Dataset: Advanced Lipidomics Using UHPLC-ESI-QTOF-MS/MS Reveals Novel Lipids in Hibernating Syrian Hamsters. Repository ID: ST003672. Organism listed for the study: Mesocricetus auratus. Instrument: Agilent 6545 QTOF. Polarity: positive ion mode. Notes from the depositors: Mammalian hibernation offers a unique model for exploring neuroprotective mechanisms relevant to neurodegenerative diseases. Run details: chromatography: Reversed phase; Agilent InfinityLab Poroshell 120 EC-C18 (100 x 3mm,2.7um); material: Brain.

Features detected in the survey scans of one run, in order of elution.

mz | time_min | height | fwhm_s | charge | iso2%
377.329 | 5.59 | 5.0e2 | 3 | - | -
830.626 | 5.60 | 6.3e2 | 12 | 1 | -
799.565 | 5.60 | 4.7e2 | 4 | - | -
509.431 | 5.61 | 7.9e2 | 5 | - | -
636.566 | 5.61 | 5.4e2 | 7 | - | -
505.397 | 5.62 | 1.8e3 | 36 | 1 | -
806.595 | 5.62 | 6.8e2 | 6 | - | -
790.547 | 5.62 | 5.3e2 | 6 | - | -
790.589 | 5.63 | 8.2e2 | 23 | - | -
826.594 | 5.64 | 7.9e2 | 7 | - | -
821.608 | 5.65 | 1.8e3 | 11 | 1 | -
447.346 | 5.65 | 1.4e3 | 34 | - | -
842.589 | 5.65 | 1.0e3 | 7 | 1 | -
440.409 | 5.65 | 4.5e2 | 5 | - | -
827.597 | 5.66 | 4.8e2 | 5 | - | -
298.346 | 5.67 | 4.6e2 | 12 | - | -
760.582 | 5.67 | 7.7e2 | 10 | 1 | -
241.003 | 5.67 | 7.1e2 | 14 | - | -
140.127 | 5.67 | 4.8e2 | 7 | - | -
751.582 | 5.68 | 9.0e2 | 20 | - | -
439.382 | 5.68 | 6.3e2 | 4 | - | -
112.095 | 5.68 | 5.0e2 | 20 | - | -
737.502 | 5.69 | 6.1e2 | 10 | - | -
738.505 | 5.69 | 5.1e2 | 5 | - | -
797.553 | 5.69 | 4.8e2 | 3 | - | -
401.346 | 5.69 | 4.8e2 | 18 | - | -
733.571 | 5.70 | 7.3e2 | 7 | 1 | -
824.577 | 5.72 | 5.8e2 | 7 | 1 | -
385.346 | 5.72 | 1.5e3 | 5 | 1 | -
167.154 | 5.72 | 4.6e2 | 5 | - | -
762.597 | 5.73 | 8.1e2 | 5 | - | -
148.954 | 5.73 | 5.0e2 | 2 | - | -
178.123 | 5.74 | 4.9e2 | 3 | - | -
742.538 | 5.74 | 5.0e2 | 9 | - | -
448.350 | 5.75 | 6.1e2 | 29 | - | -
427.378 | 5.75 | 5.5e2 | 4 | - | -
806.535 | 5.75 | 5.3e2 | 13 | - | -
485.432 | 5.77 | 9.3e2 | 6 | - | -
641.544 | 5.77 | 4.7e2 | 8 | - | -
766.537 | 5.78 | 8.7e2 | 6 | 1 | -
726.587 | 5.78 | 6.0e2 | 4 | - | -
726.544 | 5.80 | 6.4e2 | 8 | - | -
744.554 | 5.82 | 5.3e2 | 10 | 1 | -
198.993 | 5.82 | 4.9e2 | 32 | - | -
151.096 | 5.83 | 5.4e2 | 14 | - | -
425.365 | 5.83 | 5.3e2 | 19 | - | -
497.425 | 5.83 | 4.6e2 | 2 | - | -
828.609 | 5.84 | 5.4e2 | 7 | - | -
782.532 | 5.84 | 8.9e2 | 5 | - | -
760.582 | 5.84 | 5.5e2 | 13 | - | -
178.123 | 5.85 | 4.7e2 | 7 | - | -
1101.041 | 5.86 | 4.8e2 | 6 | - | -
176.138 | 5.86 | 5.0e2 | 2 | - | -
783.536 | 5.86 | 4.6e2 | 7 | - | -
657.234 | 5.87 | 6.5e2 | 10 | - | -
1079.056 | 5.87 | 6.2e2 | 6 | 2 | -
1090.048 | 5.87 | 5.4e2 | 5 | - | -
1101.540 | 5.87 | 6.3e2 | 5 | 2 | -
860.601 | 5.87 | 5.2e2 | 12 | - | -
184.170 | 5.88 | 6.9e2 | 7 | - | -
880.648 | 5.88 | 1.5e3 | 6 | - | -
1080.061 | 5.88 | 4.8e2 | 3 | - | -
821.609 | 5.90 | 2.1e3 | 11 | - | -
638.583 | 5.90 | 1.3e3 | 5 | 1 | -
731.556 | 5.92 | 8.5e2 | 7 | 1 | -
698.521 | 5.92 | 8.0e2 | 6 | - | -
800.579 | 5.92 | 1.1e3 | 9 | 1 | -
675.543 | 5.93 | 2.2e3 | 6 | 1 | 17
516.425 | 5.94 | 7.1e2 | 24 | - | -
881.651 | 5.94 | 7.1e2 | 7 | - | -
140.126 | 5.95 | 5.8e2 | 8 | - | -
612.556 | 5.96 | 6.0e2 | 18 | - | -
112.095 | 5.98 | 5.8e2 | 81 | - | -
742.538 | 5.98 | 5.3e2 | 9 | - | -
453.398 | 5.98 | 4.6e2 | 5 | - | -
167.154 | 6.00 | 4.8e2 | 13 | - | -
828.608 | 6.01 | 4.7e2 | 9 | - | -
881.514 | 6.03 | 9.7e2 | 4 | 1 | -
903.497 | 6.03 | 4.7e2 | 5 | 1 | -
599.503 | 6.04 | 2.1e3 | 5 | 1 | -
110.096 | 6.04 | 1.2e3 | 104 | - | -
845.673 | 6.04 | 7.8e2 | 6 | - | -
859.532 | 6.05 | 7.4e2 | 6 | 1 | -
403.361 | 6.06 | 6.2e2 | 71 | - | -
178.123 | 6.06 | 4.8e2 | 7 | - | -
294.206 | 6.07 | 4.7e2 | 4 | - | -
148.954 | 6.07 | 4.7e2 | 8 | - | -
549.488 | 6.09 | 6.3e2 | 9 | - | -
822.612 | 6.10 | 1.0e3 | 6 | - | -
532.411 | 6.11 | 5.0e2 | 30 | - | -
798.562 | 6.13 | 8.0e2 | 7 | 1 | -
399.317 | 6.13 | 4.8e2 | 24 | - | -
151.096 | 6.14 | 4.7e2 | 8 | - | -
340.393 | 6.15 | 4.8e2 | 10 | - | -
701.559 | 6.15 | 1.1e3 | 5 | 1 | -
557.450 | 6.17 | 7.5e2 | 28 | - | -
751.582 | 6.18 | 4.9e2 | 7 | - | -
826.593 | 6.19 | 6.2e2 | 11 | - | -
606.459 | 6.19 | 6.8e2 | 12 | - | -
395.305 | 6.19 | 6.5e2 | 14 | - | -
889.900 | 6.19 | 4.8e2 | 4 | 2 | -
900.723 | 6.20 | 7.3e2 | 5 | 1 | -
846.622 | 6.20 | 4.6e2 | 13 | - | -
790.247 | 6.20 | 5.2e2 | 6 | - | -
1568.863 | 6.21 | 2.1e3 | 5 | 1 | 41
1546.882 | 6.21 | 1.8e3 | 5 | 1 | 39
605.455 | 6.21 | 1.6e3 | 22 | - | -
831.274 | 6.21 | 6.3e2 | 4 | - | -
865.656 | 6.21 | 6.2e2 | 7 | 1 | -
443.305 | 6.21 | 4.9e2 | 15 | - | -
590.464 | 6.21 | 1.6e3 | 24 | 1 | -
900.891 | 6.21 | 7.1e2 | 5 | 2 | -
423.337 | 6.21 | 5.4e2 | 8 | - | -
1590.845 | 6.21 | 5.3e2 | 5 | 1 | 54
830.625 | 6.22 | 6.3e2 | 9 | 1 | -
429.289 | 6.22 | 4.7e2 | 20 | - | -
864.653 | 6.23 | 1.2e3 | 6 | - | -
791.248 | 6.24 | 4.7e2 | 4 | - | -
564.429 | 6.24 | 6.4e2 | 27 | - | -
238.093 | 6.24 | 4.9e2 | 4 | - | -
531.407 | 6.26 | 1.3e3 | 24 | - | -
294.206 | 6.29 | 5.1e2 | 15 | - | -
924.269 | 6.30 | 1.5e3 | 5 | 1 | 89
808.513 | 6.30 | 6.6e2 | 12 | - | -
965.295 | 6.31 | 2.1e3 | 5 | 1 | 77
927.268 | 6.31 | 8.0e2 | 5 | 1 | -
441.384 | 6.31 | 1.3e3 | 5 | 1 | -
153.139 | 6.31 | 1.2e3 | 123 | - | -
969.293 | 6.31 | 5.8e2 | 4 | - | -
360.362 | 6.31 | 5.1e2 | 9 | - | -
385.344 | 6.32 | 5.6e2 | 15 | - | -
236.128 | 6.34 | 4.9e2 | 8 | - | -
230.957 | 6.34 | 4.6e2 | 9 | - | -
494.566 | 6.35 | 1.0e3 | 20 | - | -
112.112 | 6.35 | 5.2e2 | 3 | - | -
862.637 | 6.36 | 5.0e2 | 7 | - | -
344.228 | 6.38 | 8.5e2 | 48 | - | -
495.568 | 6.38 | 5.0e2 | 20 | - | -
808.549 | 6.38 | 4.6e2 | 4 | - | -
726.587 | 6.38 | 2.1e3 | 5 | 1 | 18
766.580 | 6.38 | 1.7e3 | 5 | 1 | -
760.549 | 6.38 | 6.8e2 | 11 | - | -
868.518 | 6.39 | 1.2e3 | 5 | 1 | -
840.655 | 6.39 | 5.3e2 | 7 | - | -
663.453 | 6.40 | 4.7e2 | 68 | - | -
766.537 | 6.42 | 5.6e2 | 8 | - | -
155.154 | 6.42 | 4.6e2 | 3 | - | -
805.611 | 6.43 | 5.0e2 | 7 | - | -
385.346 | 6.44 | 5.2e2 | 6 | - | -
721.585 | 6.46 | 1.5e3 | 6 | 1 | -
112.112 | 6.46 | 4.6e2 | 3 | - | -
761.201 | 6.46 | 4.9e2 | 8 | - | -
213.009 | 6.47 | 6.5e2 | 15 | - | -
670.578 | 6.47 | 5.4e2 | 12 | - | -
516.426 | 6.48 | 5.1e2 | 6 | - | -
234.185 | 6.48 | 5.0e2 | 6 | - | -
760.200 | 6.48 | 5.9e2 | 9 | - | -
665.546 | 6.50 | 5.4e2 | 8 | - | -
575.502 | 6.50 | 5.2e2 | 22 | - | -
757.477 | 6.51 | 5.9e2 | 5 | 1 | -
360.362 | 6.53 | 4.6e2 | 9 | - | -
842.589 | 6.54 | 5.4e2 | 8 | 1 | -
571.463 | 6.54 | 4.7e2 | 7 | - | -
649.500 | 6.54 | 4.9e2 | 7 | - | -
955.490 | 6.54 | 4.7e2 | 7 | 2 | -
657.235 | 6.57 | 1.1e3 | 5 | 1 | -
549.488 | 6.59 | 1.7e3 | 6 | 1 | -
683.462 | 6.59 | 7.9e2 | 7 | 1 | -
739.526 | 6.60 | 1.0e3 | 5 | 1 | -
782.532 | 6.61 | 4.7e2 | 3 | - | -
571.462 | 6.61 | 4.6e2 | 15 | - | -
101.107 | 6.62 | 7.4e2 | 11 | - | -
409.321 | 6.62 | 4.9e2 | 10 | - | -
808.560 | 6.63 | 1.9e3 | 6 | 1 | 23
852.524 | 6.63 | 1.9e3 | 6 | 1 | -
710.593 | 6.64 | 1.6e3 | 6 | - | -
685.571 | 6.64 | 7.8e2 | 12 | - | -
934.527 | 6.64 | 6.5e2 | 6 | 1 | -
439.382 | 6.64 | 5.3e2 | 56 | - | -
792.575 | 6.65 | 7.2e2 | 11 | - | -
695.592 | 6.65 | 5.7e2 | 12 | 1 | -
711.595 | 6.66 | 8.5e2 | 7 | - | -
444.401 | 6.66 | 5.4e2 | 6 | - | -
140.126 | 6.67 | 5.5e2 | 48 | - | -
443.399 | 6.68 | 1.9e3 | 6 | - | -
276.144 | 6.70 | 7.2e2 | 30 | - | -
802.595 | 6.70 | 1.8e3 | 7 | 1 | -
644.545 | 6.71 | 6.7e2 | 11 | - | -
367.335 | 6.71 | 5.5e2 | 8 | - | -
827.599 | 6.72 | 4.6e2 | 4 | - | -
755.459 | 6.73 | 5.3e2 | 5 | - | -
391.352 | 6.73 | 4.6e2 | 4 | - | -
733.477 | 6.73 | 7.8e2 | 6 | 1 | -
711.496 | 6.74 | 8.0e2 | 6 | 1 | -
729.525 | 6.76 | 1.8e3 | 6 | 1 | -
599.503 | 6.76 | 6.3e2 | 6 | - | -
461.286 | 6.77 | 4.5e2 | 29 | - | -
151.096 | 6.78 | 4.8e2 | 7 | - | -
552.505 | 6.80 | 5.2e2 | 5 | - | -
766.537 | 6.82 | 5.8e2 | 6 | - | -
520.332 | 6.83 | 5.4e2 | 82 | - | -
551.502 | 6.83 | 1.1e3 | 5 | - | -
692.522 | 6.83 | 5.7e2 | 7 | - | -
669.577 | 6.84 | 9.5e2 | 11 | 1 | -
391.351 | 6.84 | 4.8e2 | 16 | - | -
733.548 | 6.85 | 1.0e3 | 8 | 1 | -
176.139 | 6.85 | 5.0e2 | 5 | - | -
294.206 | 6.86 | 5.8e2 | 13 | - | -
776.579 | 6.87 | 5.4e2 | 13 | - | -
824.578 | 6.87 | 5.2e2 | 7 | - | -
536.165 | 6.88 | 5.4e2 | 5 | - | -
633.506 | 6.88 | 4.8e2 | 9 | - | -
575.503 | 6.90 | 1.0e3 | 9 | 1 | -
745.549 | 6.92 | 1.2e3 | 7 | 1 | -
704.522 | 6.93 | 1.7e3 | 7 | 1 | -
860.533 | 6.95 | 5.5e2 | 10 | - | -
578.522 | 6.97 | 1.1e3 | 9 | - | -
859.530 | 6.98 | 9.4e2 | 8 | - | -
783.561 | 6.99 | 5.1e2 | 6 | - | -
340.393 | 6.99 | 5.1e2 | 36 | - | -
782.532 | 6.99 | 7.1e2 | 5 | - | -
148.954 | 6.99 | 5.3e2 | 15 | - | -
881.512 | 7.00 | 6.0e2 | 6 | - | -
651.534 | 7.00 | 5.6e2 | 5 | - | -
718.538 | 7.01 | 4.7e2 | 18 | - | -
744.553 | 7.01 | 5.1e2 | 8 | - | -
571.461 | 7.04 | 4.8e2 | 6 | - | -
772.549 | 7.05 | 6.9e2 | 8 | 1 | -
140.126 | 7.05 | 6.3e2 | 18 | - | -
399.316 | 7.05 | 6.2e2 | 2 | - | -
300.202 | 7.06 | 5.4e2 | 52 | - | -
176.139 | 7.06 | 4.6e2 | 5 | - | -
802.595 | 7.08 | 5.9e2 | 11 | 1 | -
752.601 | 7.08 | 5.4e2 | 7 | - | -
804.609 | 7.09 | 8.1e2 | 14 | - | -
241.003 | 7.09 | 6.1e2 | 68 | - | -
667.561 | 7.10 | 1.6e3 | 12 | - | -
731.622 | 7.10 | 8.7e2 | 5 | - | -
806.532 | 7.10 | 5.4e2 | 6 | - | -
810.573 | 7.10 | 5.0e2 | 6 | - | -
443.305 | 7.10 | 4.8e2 | 3 | - | -
551.503 | 7.10 | 1.0e3 | 7 | - | -
391.351 | 7.10 | 4.9e2 | 10 | - | -
730.538 | 7.10 | 4.8e2 | 8 | - | -
730.618 | 7.11 | 1.6e3 | 6 | - | -
182.165 | 7.11 | 4.6e2 | 20 | - | -
668.565 | 7.12 | 6.7e2 | 14 | - | -
854.538 | 7.12 | 4.8e2 | 5 | - | -
198.185 | 7.13 | 7.3e2 | 46 | - | -
604.537 | 7.14 | 4.7e2 | 6 | - | -
532.469 | 7.14 | 4.6e2 | 6 | - | -
568.541 | 7.14 | 1.8e3 | 9 | 1 | -
510.488 | 7.14 | 6.1e2 | 10 | - | -
644.493 | 7.14 | 5.7e2 | 13 | - | -
104.992 | 7.14 | 5.0e2 | 19 | - | -
704.523 | 7.15 | 5.5e2 | 5 | - | -
164.924 | 7.16 | 6.1e2 | 25 | - | -
603.534 | 7.17 | 9.2e2 | 8 | - | -
164.128 | 7.18 | 8.2e2 | 23 | - | -
500.379 | 7.21 | 5.7e2 | 143 | - | -
693.577 | 7.22 | 1.0e3 | 6 | 1 | -
571.460 | 7.22 | 4.6e2 | 7 | - | -
745.550 | 7.23 | 9.5e2 | 5 | 1 | -
415.274 | 7.23 | 9.1e2 | 16 | - | -
653.581 | 7.23 | 8.6e2 | 4 | - | -
713.567 | 7.23 | 6.7e2 | 16 | 1 | -
738.670 | 7.23 | 8.8e2 | 5 | 1 | -
711.587 | 7.24 | 5.2e2 | 11 | - | -
945.617 | 7.25 | 8.3e2 | 3 | 1 | -
904.591 | 7.25 | 8.0e2 | 6 | 1 | -
761.628 | 7.25 | 6.4e2 | 5 | - | -
794.500 | 7.25 | 5.2e2 | 8 | - | -
575.502 | 7.25 | 5.1e2 | 13 | - | -
370.355 | 7.26 | 1.1e3 | 10 | - | -
718.539 | 7.26 | 6.4e2 | 6 | - | -
776.579 | 7.26 | 1.3e3 | 9 | - | -
692.522 | 7.26 | 9.3e2 | 5 | 1 | -
749.531 | 7.26 | 5.1e2 | 9 | - | -
932.531 | 7.27 | 9.9e2 | 8 | 1 | -
903.651 | 7.27 | 7.6e2 | 11 | - | -
672.538 | 7.27 | 7.0e2 | 10 | - | -
767.552 | 7.27 | 5.5e2 | 9 | - | -
381.315 | 7.27 | 9.7e2 | 8 | - | -
403.361 | 7.27 | 6.3e2 | 81 | - | -
766.559 | 7.28 | 1.0e3 | 6 | - | -
658.530 | 7.28 | 5.5e2 | 6 | - | -
1013.529 | 7.28 | 5.1e2 | 6 | - | -
931.528 | 7.29 | 1.9e3 | 6 | - | -
793.496 | 7.30 | 9.0e2 | 8 | - | -
777.581 | 7.30 | 7.8e2 | 8 | 1 | -
824.660 | 7.30 | 5.0e2 | 6 | - | -
1119.474 | 7.30 | 4.7e2 | 3 | 1 | -
657.542 | 7.30 | 1.2e3 | 8 | - | -
190.942 | 7.30 | 1.1e3 | 10 | - | -
620.468 | 7.30 | 1.0e3 | 4 | 1 | -
600.480 | 7.30 | 6.1e2 | 7 | - | -
878.600 | 7.30 | 5.3e2 | 9 | - | -
531.407 | 7.30 | 4.8e2 | 12 | - | -
383.330 | 7.31 | 1.5e3 | 8 | 1 | -
106.966 | 7.31 | 7.3e2 | 13 | - | -
230.956 | 7.31 | 4.6e2 | 24 | - | -
652.543 | 7.31 | 4.5e2 | 9 | - | -
728.520 | 7.32 | 1.7e3 | 6 | 1 | -
730.535 | 7.32 | 1.0e3 | 7 | 1 | -
724.570 | 7.32 | 8.2e2 | 7 | - | -
792.574 | 7.32 | 7.9e2 | 10 | 1 | -
771.564 | 7.33 | 1.8e3 | 7 | 1 | -
756.553 | 7.33 | 6.3e2 | 16 | - | -
754.538 | 7.33 | 5.2e2 | 5 | - | -
795.564 | 7.34 | 9.6e2 | 9 | 1 | -
188.968 | 7.34 | 5.6e2 | 80 | - | -
766.595 | 7.34 | 1.2e3 | 8 | 1 | -
686.556 | 7.34 | 6.0e2 | 9 | - | -
805.614 | 7.35 | 9.6e2 | 15 | - | -
544.457 | 7.35 | 9.2e2 | 11 | - | -
403.233 | 7.35 | 5.1e2 | 65 | - | -
385.346 | 7.35 | 1.0e3 | 8 | - | -
800.635 | 7.35 | 6.1e2 | 8 | 1 | -
590.599 | 7.35 | 5.2e2 | 14 | - | -
367.335 | 7.36 | 1.2e3 | 8 | - | -
902.647 | 7.36 | 1.2e3 | 12 | - | -
742.582 | 7.36 | 1.1e3 | 6 | 1 | -
545.459 | 7.36 | 5.8e2 | 9 | - | -
343.296 | 7.36 | 6.4e2 | 30 | - | -
694.564 | 7.38 | 8.5e2 | 4 | - | -
834.565 | 7.38 | 4.7e2 | 7 | 1 | -
893.620 | 7.39 | 8.8e2 | 6 | - | -
651.535 | 7.39 | 7.0e2 | 11 | - | -
779.569 | 7.39 | 4.8e2 | 5 | - | -
700.571 | 7.40 | 1.2e3 | 8 | - | -
894.599 | 7.40 | 1.1e3 | 5 | 1 | -
439.380 | 7.40 | 6.0e2 | 17 | - | -
785.580 | 7.40 | 5.0e2 | 10 | - | -
518.493 | 7.40 | 1.6e3 | 7 | 1 | -
727.581 | 7.40 | 5.4e2 | 10 | 1 | -
658.514 | 7.40 | 5.3e2 | 13 | - | -
669.575 | 7.40 | 5.1e2 | 16 | - | -
892.616 | 7.41 | 1.6e3 | 6 | - | -
683.559 | 7.41 | 5.3e2 | 8 | - | -
701.574 | 7.42 | 5.9e2 | 9 | - | -
1090.436 | 7.42 | 5.5e2 | 15 | - | -
722.553 | 7.43 | 1.7e3 | 6 | 1 | -
998.287 | 7.43 | 7.5e2 | 6 | - | -
783.564 | 7.43 | 5.4e2 | 5 | - | -
758.625 | 7.43 | 2.2e3 | 6 | 1 | 17
804.611 | 7.43 | 1.8e3 | 16 | - | -
437.352 | 7.43 | 1.3e3 | 16 | - | -
410.324 | 7.43 | 1.2e3 | 14 | - | -
818.602 | 7.43 | 1.0e3 | 6 | 1 | -
558.485 | 7.44 | 1.8e3 | 6 | 1 | -
903.492 | 7.44 | 1.2e3 | 11 | - | -
682.556 | 7.44 | 7.9e2 | 6 | - | -
753.554 | 7.44 | 6.9e2 | 5 | - | -
172.115 | 7.44 | 4.7e2 | 2 | - | -
984.491 | 7.44 | 1.1e3 | 10 | - | -
999.287 | 7.45 | 8.7e2 | 5 | 1 | 43
695.591 | 7.45 | 5.8e2 | 11 | - | -
340.393 | 7.45 | 4.6e2 | 2 | - | -
881.510 | 7.45 | 1.8e3 | 14 | 1 | -
596.563 | 7.45 | 1.4e3 | 5 | - | -
1040.316 | 7.45 | 9.7e2 | 5 | 1 | 54
1039.314 | 7.45 | 8.7e2 | 5 | - | -
585.482 | 7.46 | 6.8e2 | 15 | - | -
236.127 | 7.46 | 5.6e2 | 5 | - | -
902.489 | 7.47 | 2.1e3 | 14 | - | -
829.554 | 7.47 | 8.4e2 | 8 | 1 | -
140.126 | 7.47 | 5.1e2 | 8 | - | -
809.578 | 7.48 | 7.0e2 | 11 | - | -
828.473 | 7.48 | 8.8e2 | 12 | - | -
828.551 | 7.49 | 1.5e3 | 8 | - | -
285.229 | 7.49 | 1.4e3 | 107 | - | -
985.495 | 7.49 | 6.2e2 | 11 | - | -
839.552 | 7.49 | 7.6e2 | 12 | - | -
369.383 | 7.49 | 6.5e2 | 17 | - | -
910.477 | 7.49 | 5.1e2 | 16 | - | -
603.534 | 7.50 | 1.1e3 | 14 | - | -
527.436 | 7.50 | 6.5e2 | 14 | - | -
182.165 | 7.50 | 4.7e2 | 15 | - | -
399.317 | 7.52 | 5.0e2 | 26 | - | -
101.107 | 7.53 | 6.0e2 | 52 | - | -
751.572 | 7.54 | 2.0e3 | 8 | - | -
747.565 | 7.54 | 7.7e2 | 3 | 1 | -
104.107 | 7.54 | 6.2e2 | 16 | - | -
720.554 | 7.54 | 5.0e2 | 2 | - | -
1235.843 | 7.54 | 1.1e3 | 7 | 1 | 48
830.605 | 7.55 | 5.6e2 | 7 | - | -
497.424 | 7.55 | 4.8e2 | 2 | - | -
668.565 | 7.55 | 4.7e2 | 17 | - | -
736.567 | 7.56 | 5.0e2 | 6 | - | -
542.514 | 7.57 | 7.6e2 | 10 | - | -
752.575 | 7.57 | 1.0e3 | 7 | - | -
793.616 | 7.57 | 7.5e2 | 9 | - | -
239.149 | 7.58 | 1.4e3 | 19 | - | -
756.542 | 7.58 | 1.1e3 | 9 | - | -
719.592 | 7.58 | 9.3e2 | 7 | 1 | -
942.483 | 7.58 | 5.0e2 | 10 | - | -
188.968 | 7.61 | 4.6e2 | 5 | - | -
604.537 | 7.62 | 5.9e2 | 12 | - | -
786.565 | 7.63 | 5.9e2 | 8 | - | -
385.378 | 7.64 | 5.1e2 | 52 | - | -
